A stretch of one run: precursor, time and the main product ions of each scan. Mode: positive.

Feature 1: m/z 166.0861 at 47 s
103.057 = 323
107.045 = 190
120.079 = 6860
121.083 = 1385
149.061 = 760
150.062 = 272
162.011 = 364
166.086 = 10000

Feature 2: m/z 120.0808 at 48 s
115.001 = 1626
120.082 = 10000

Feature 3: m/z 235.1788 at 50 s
86.095 = 1716
207.028 = 378
235.178 = 10000

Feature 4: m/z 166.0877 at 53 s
107.046 = 282
120.080 = 10000
121.084 = 1083
125.987 = 299
131.048 = 224
149.062 = 673
150.062 = 537
162.007 = 246
166.087 = 9692

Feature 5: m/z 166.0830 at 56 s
107.051 = 224
120.054 = 238
120.081 = 7231
120.978 = 203
121.082 = 1126
139.110 = 182
143.996 = 231
149.064 = 714
162.007 = 370
166.086 = 10000

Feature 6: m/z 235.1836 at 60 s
86.101 = 1080
115.976 = 123
125.029 = 568
133.064 = 692
201.094 = 701
211.133 = 530
212.970 = 493
230.002 = 673
235.181 = 10000

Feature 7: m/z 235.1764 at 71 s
86.096 = 10000
87.101 = 3145
192.929 = 1966
208.952 = 2584
210.948 = 3933
229.993 = 2922

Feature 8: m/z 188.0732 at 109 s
118.066 = 194
129.106 = 897
144.079 = 388
145.933 = 703
146.065 = 1764
147.063 = 1316
170.059 = 583
171.101 = 956
188.072 = 10000

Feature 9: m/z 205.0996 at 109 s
144.072 = 574
146.057 = 2190
159.095 = 847
160.073 = 1043
170.061 = 1304
188.071 = 10000
189.077 = 1669
205.097 = 5684

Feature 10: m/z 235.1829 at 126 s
86.095 = 2581
125.027 = 153
180.971 = 679
205.025 = 746
235.182 = 10000

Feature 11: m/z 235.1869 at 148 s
86.097 = 10000
133.045 = 3190
194.943 = 1166
218.084 = 2515

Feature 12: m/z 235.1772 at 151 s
86.094 = 1527
87.099 = 245
199.017 = 129
235.179 = 10000

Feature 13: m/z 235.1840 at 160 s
86.095 = 1073
216.971 = 451
233.116 = 506
235.182 = 10000

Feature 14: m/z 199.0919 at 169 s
158.000 = 2971
177.018 = 2048
181.086 = 2891
194.939 = 2490
199.092 = 10000

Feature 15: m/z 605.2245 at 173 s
196.054 = 385
250.117 = 602
251.105 = 1305
259.093 = 552
261.127 = 652
265.108 = 451
268.142 = 719
285.108 = 836
321.162 = 886
337.132 = 669
344.258 = 986
401.141 = 652
456.147 = 652
469.126 = 970
493.181 = 853
503.048 = 485
505.082 = 485
549.170 = 953
553.133 = 418
590.204 = 301
605.226 = 10000

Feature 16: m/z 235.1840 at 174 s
86.096 = 10000
87.100 = 5364
219.111 = 2636

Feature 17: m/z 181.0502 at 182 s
137.069 = 768
159.969 = 959
163.129 = 883
181.047 = 10000

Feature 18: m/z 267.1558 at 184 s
143.047 = 417
156.055 = 437
187.074 = 963
201.012 = 675
209.148 = 516
249.122 = 2651
250.117 = 278
267.159 = 10000

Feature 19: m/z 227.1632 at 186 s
100.083 = 1960
109.103 = 4561
126.922 = 1040
127.110 = 3479
144.997 = 1680
163.154 = 1840
191.140 = 1720
205.012 = 2120
209.149 = 1520
227.167 = 10000

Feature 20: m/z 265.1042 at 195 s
173.054 = 1386
190.063 = 6139
217.082 = 10000
235.096 = 4754
241.094 = 6139
241.111 = 4060
242.101 = 4555
249.110 = 3662

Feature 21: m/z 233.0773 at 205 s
233.077 = 10000
233.171 = 941

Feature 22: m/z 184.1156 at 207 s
125.075 = 1078
156.132 = 958
159.084 = 1377
161.100 = 3513
162.104 = 1098
163.006 = 1018
163.115 = 1138
177.987 = 998
179.859 = 579
184.118 = 10000

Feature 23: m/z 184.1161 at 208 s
84.961 = 1279
93.071 = 1659
95.018 = 1422
97.043 = 1967
115.056 = 1019
121.066 = 1493
124.035 = 758
125.032 = 972
143.088 = 1208
156.136 = 2417
159.968 = 829
161.100 = 5332
174.969 = 1232
179.107 = 1848
181.127 = 877
184.115 = 10000

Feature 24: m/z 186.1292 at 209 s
127.093 = 2148
143.093 = 944
145.107 = 2350
162.096 = 442
163.114 = 10000
163.964 = 582
168.079 = 723
181.125 = 4739
186.131 = 8677

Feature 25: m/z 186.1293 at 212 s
77.005 = 1266
103.057 = 1420
143.997 = 2993
145.104 = 3025
162.919 = 1882
163.112 = 7622
181.040 = 1266
181.124 = 7808
186.131 = 10000

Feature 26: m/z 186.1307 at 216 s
114.969 = 1000
121.070 = 671
127.097 = 1143
163.114 = 10000
181.126 = 1443
186.129 = 4028

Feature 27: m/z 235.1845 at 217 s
86.096 = 1172
175.102 = 334
206.975 = 246
212.965 = 107
235.181 = 10000

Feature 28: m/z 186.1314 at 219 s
79.026 = 1140
89.044 = 1060
101.935 = 522
119.998 = 1234
126.021 = 601
127.092 = 1013
145.107 = 1060
157.134 = 823
159.009 = 902
161.969 = 253
162.094 = 807
163.114 = 10000
164.114 = 1693
181.120 = 1757
181.945 = 411
186.131 = 8306

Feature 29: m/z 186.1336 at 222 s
95.017 = 1216
97.994 = 676
99.061 = 743
127.097 = 895
163.117 = 8901
164.018 = 321
177.017 = 777
180.013 = 726
181.126 = 5693
186.131 = 10000

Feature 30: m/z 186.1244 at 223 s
95.045 = 570
121.068 = 684
127.093 = 627
145.096 = 604
163.116 = 10000
163.931 = 616
165.108 = 627
181.123 = 1608
182.132 = 251

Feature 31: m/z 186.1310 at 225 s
97.044 = 1053
125.089 = 344
145.097 = 1133
162.104 = 1255
163.115 = 10000
164.110 = 992
181.128 = 2349
186.130 = 5913

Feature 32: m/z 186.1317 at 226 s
89.039 = 2030
97.990 = 1637
103.061 = 1697
127.098 = 3940
145.103 = 2849
163.115 = 9121
164.114 = 2122
181.126 = 6699
182.126 = 1576
186.134 = 10000

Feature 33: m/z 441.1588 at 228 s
211.105 = 1207
211.139 = 1455
275.176 = 2043
289.138 = 1083
323.048 = 526
370.149 = 1053
379.083 = 1362
389.238 = 1486
400.236 = 1177
403.240 = 1610
405.234 = 1270
417.253 = 805
419.135 = 1053
430.948 = 836
439.203 = 4768
441.154 = 10000

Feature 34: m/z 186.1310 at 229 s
75.026 = 732
99.061 = 645
108.050 = 558
117.073 = 794
143.076 = 769
145.105 = 931
146.106 = 894
147.109 = 1042
162.003 = 931
162.092 = 360
163.112 = 8535
163.936 = 558
164.114 = 2742
167.103 = 608
181.128 = 1005
181.868 = 298
181.953 = 657
182.138 = 422
186.130 = 10000

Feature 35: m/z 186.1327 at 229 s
75.022 = 1125
99.086 = 409
123.039 = 972
127.100 = 269
145.099 = 1791
163.114 = 6997
164.116 = 1803
168.034 = 627
169.117 = 652
181.127 = 1074
186.130 = 10000

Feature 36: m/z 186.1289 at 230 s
85.049 = 710
107.053 = 670
127.092 = 1120
128.094 = 683
145.107 = 2118
163.114 = 10000
163.942 = 888
164.107 = 587
164.174 = 219
181.125 = 4495
182.125 = 765

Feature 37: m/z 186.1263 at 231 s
121.068 = 1195
143.994 = 735
163.113 = 10000
165.114 = 1544
167.161 = 257
177.011 = 423
181.125 = 5791
182.137 = 1121

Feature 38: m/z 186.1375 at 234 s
75.025 = 631
99.048 = 362
100.040 = 370
107.049 = 598
127.087 = 589
141.059 = 236
145.100 = 555
146.103 = 1153
163.030 = 606
163.113 = 10000
164.116 = 1229
169.191 = 547
171.101 = 303
181.127 = 1785
182.117 = 295

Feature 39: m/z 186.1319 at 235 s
75.028 = 799
95.012 = 581
121.071 = 617
127.093 = 1344
133.101 = 557
145.104 = 1138
163.113 = 10000
163.940 = 545
164.122 = 1514
164.184 = 206
181.125 = 5713
186.131 = 9854

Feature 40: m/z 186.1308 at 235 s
83.081 = 601
112.082 = 573
116.050 = 545
117.075 = 404
127.094 = 1212
145.105 = 2375
146.109 = 479
161.096 = 357
162.012 = 704
163.115 = 10000
164.111 = 413
181.008 = 563
181.127 = 2423
182.132 = 685
186.131 = 8838

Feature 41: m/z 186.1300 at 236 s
89.042 = 476
95.012 = 408
103.058 = 583
113.029 = 428
115.059 = 331
127.094 = 408
129.063 = 359
145.104 = 651
146.098 = 185
162.857 = 379
163.088 = 282
163.114 = 8252
164.118 = 1244
181.127 = 2827
182.132 = 496
186.130 = 10000

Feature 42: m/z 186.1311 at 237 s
83.085 = 304
97.988 = 579
99.063 = 617
114.049 = 418
125.988 = 380
127.093 = 3428
145.106 = 1615
147.091 = 503
161.096 = 617
162.102 = 465
163.115 = 10000
164.115 = 2289
181.129 = 1320
181.948 = 408
186.130 = 7427

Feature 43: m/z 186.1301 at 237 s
99.063 = 662
116.047 = 581
127.094 = 2114
128.089 = 251
143.087 = 762
143.959 = 200
145.104 = 3628
158.018 = 601
163.114 = 10000
164.115 = 1252
165.120 = 571
166.118 = 220
181.124 = 2145
181.969 = 461
183.876 = 200
186.131 = 4919

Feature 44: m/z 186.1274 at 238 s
79.024 = 719
93.040 = 955
99.062 = 760
114.969 = 760
117.071 = 581
127.092 = 1300
135.088 = 1093
137.128 = 415
140.070 = 277
140.142 = 526
145.104 = 2144
163.114 = 10000
164.114 = 1328
165.118 = 789
181.126 = 1923
183.129 = 747

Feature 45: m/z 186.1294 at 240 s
100.930 = 381
135.088 = 410
137.961 = 216
145.103 = 1216
146.104 = 597
161.105 = 784
163.115 = 10000
164.053 = 202
164.114 = 1418
167.143 = 313
181.126 = 2820
186.130 = 8125

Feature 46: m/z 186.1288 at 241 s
89.042 = 751
95.011 = 217
99.064 = 495
121.068 = 271
121.097 = 418
127.091 = 851
157.075 = 457
163.116 = 10000
164.104 = 433
167.068 = 302
181.123 = 1649
182.133 = 604
186.130 = 9263

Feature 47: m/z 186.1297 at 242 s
118.067 = 388
127.093 = 1173
128.040 = 539
132.978 = 388
145.104 = 1107
163.115 = 10000
164.121 = 1268
181.129 = 1458
182.126 = 1060
183.122 = 558
186.132 = 7930

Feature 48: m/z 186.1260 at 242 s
89.042 = 870
117.069 = 308
127.093 = 1863
145.110 = 333
161.102 = 537
163.114 = 10000
163.942 = 253
164.118 = 2573
181.127 = 2578
181.955 = 308
182.127 = 820

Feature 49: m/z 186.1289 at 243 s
93.036 = 546
122.066 = 604
127.091 = 976
128.096 = 289
145.106 = 1290
149.090 = 273
163.116 = 10000
164.121 = 720
164.943 = 471
181.125 = 1985
186.130 = 9238

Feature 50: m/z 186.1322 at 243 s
79.018 = 551
89.043 = 535
90.047 = 267
95.016 = 381
99.060 = 308
101.938 = 324
109.098 = 454
127.095 = 518
143.955 = 308
145.103 = 2529
146.110 = 511
163.115 = 8677
164.118 = 1061
169.103 = 300
169.123 = 608
181.129 = 3623
182.133 = 956
186.130 = 10000

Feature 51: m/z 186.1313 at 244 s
75.025 = 615
83.081 = 445
95.017 = 332
109.097 = 388
127.094 = 833
145.106 = 1230
146.108 = 437
161.968 = 461
162.008 = 332
163.114 = 10000
164.113 = 1537
165.121 = 493
167.108 = 372
168.140 = 542
169.040 = 421
177.017 = 477
181.026 = 243
181.125 = 2087
182.127 = 469
186.130 = 8833

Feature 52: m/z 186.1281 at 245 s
107.052 = 464
127.092 = 1182
143.086 = 543
145.104 = 2145
163.115 = 10000
164.111 = 1077
165.118 = 263
169.079 = 438
181.127 = 1681
186.132 = 4631

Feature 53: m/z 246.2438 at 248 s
125.031 = 526
156.996 = 541
228.230 = 1433
246.246 = 10000

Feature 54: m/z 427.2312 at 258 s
183.098 = 1342
188.828 = 828
215.134 = 887
235.166 = 809
239.129 = 1144
261.041 = 690
283.114 = 828
285.112 = 947
311.203 = 1460
369.035 = 1085
425.211 = 1420
425.280 = 513
427.235 = 10000

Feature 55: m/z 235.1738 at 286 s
86.095 = 10000
145.122 = 1563
228.956 = 1116

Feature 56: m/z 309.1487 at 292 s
105.066 = 1379
147.043 = 771
177.073 = 751
197.124 = 994
211.166 = 1561
235.080 = 1257
245.084 = 974
249.127 = 1217
249.149 = 1339
268.100 = 1096
277.048 = 892
291.188 = 852
309.151 = 10000

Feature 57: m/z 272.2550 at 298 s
95.084 = 1241
106.088 = 724
123.118 = 776
150.109 = 793
167.101 = 1086
191.154 = 897
220.210 = 759
225.244 = 948
236.212 = 862
254.249 = 10000
255.251 = 2656
256.129 = 327
256.235 = 948

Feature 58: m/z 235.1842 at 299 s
86.096 = 1271
169.949 = 492
176.961 = 510
217.109 = 881
235.182 = 10000

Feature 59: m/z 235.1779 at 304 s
86.096 = 10000
119.048 = 5838
129.123 = 4557
194.944 = 6717
211.935 = 2560
212.004 = 880
217.176 = 5518

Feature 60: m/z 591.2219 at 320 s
133.062 = 1451
137.061 = 4661
150.093 = 1803
163.076 = 1639
175.073 = 2295
189.090 = 2505
203.105 = 4753
205.049 = 3208
239.126 = 1335
247.057 = 10000
249.062 = 1405
265.071 = 1593
296.132 = 1569
327.157 = 5127
328.165 = 3115
368.128 = 1335
385.105 = 1451
409.164 = 1943
454.226 = 1593
515.286 = 1218
577.277 = 1499
591.218 = 1780

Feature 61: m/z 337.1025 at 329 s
182.993 = 2500
188.018 = 1394
240.983 = 2886
250.930 = 529
272.028 = 1538
290.920 = 1923
303.226 = 1490
317.300 = 1443
335.182 = 2356
337.102 = 10000

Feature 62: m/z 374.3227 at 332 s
202.112 = 251
219.106 = 198
237.108 = 257
255.231 = 8916
256.234 = 2291
374.324 = 10000

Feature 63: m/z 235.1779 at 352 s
86.094 = 10000
134.097 = 2664
211.981 = 1682
213.099 = 1262

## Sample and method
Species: Homo sapiens
Instrument: maXis
Preparation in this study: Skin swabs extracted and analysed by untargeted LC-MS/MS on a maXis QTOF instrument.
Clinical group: healthy
Material: skin swab
Project: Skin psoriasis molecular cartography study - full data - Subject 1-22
